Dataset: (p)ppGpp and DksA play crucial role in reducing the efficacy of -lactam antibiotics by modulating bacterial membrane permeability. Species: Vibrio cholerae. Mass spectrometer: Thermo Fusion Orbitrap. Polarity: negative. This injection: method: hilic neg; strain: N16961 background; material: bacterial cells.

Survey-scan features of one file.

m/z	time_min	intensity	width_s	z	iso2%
143.0712	13.79	4.2e4	67	-	-
514.8185	13.79	5.0e3	32	-	-
111.0086	13.79	4.9e3	92	-	-
134.0470	13.82	3.5e4	7	-	-
214.9495	13.82	4.7e3	23	-	-
336.7782	13.85	5.7e3	53	-	-
96.9599	13.85	5.0e3	122	-	-
83.0249	13.88	4.3e4	85	-	-
502.7897	13.88	5.3e3	23	-	-
352.9971	13.88	4.9e3	85	-	-
130.0409	13.88	4.6e3	62	-	-
129.0556	13.91	4.2e4	28	-	-
648.7908	13.91	6.6e3	55	-	-
141.0304	13.91	6.1e3	103	-	-
221.0667	13.97	5.6e3	49	-	-
290.9358	13.97	5.6e3	186	-	-
572.8605	14.00	9.3e3	57	-	-
140.0464	14.00	5.0e3	25	-	-
72.0089	14.03	5.8e3	87	-	-
348.7863	14.03	4.9e3	78	-	-
312.8488	14.03	4.8e3	21	-	-
115.0399	14.06	4.5e4	34	-	-
466.8703	14.08	1.0e4	32	-	-
522.7794	14.08	5.4e3	115	-	-
604.7828	14.08	5.3e3	23	-	-
280.9274	14.11	4.7e3	104	-	-
518.6984	14.14	5.5e3	55	-	-
184.9943	14.14	4.6e3	16	-	-
120.9276	14.17	5.0e3	82	-	-
167.9832	14.20	1.2e4	401	-	-
125.8999	14.20	4.7e3	9	-	-
144.0746	14.23	5.7e3	187	-	-
248.8688	14.23	4.7e3	23	-	-
134.0471	14.26	3.8e4	48	-	-
129.0556	14.32	4.4e4	18	1	-
137.0355	14.32	1.3e4	360	-	-
185.0819	14.32	8.4e3	124	-	-
139.0512	14.32	5.5e3	262	-	-
126.0194	14.32	5.4e3	21	-	-
143.0210	14.32	5.2e3	51	-	-
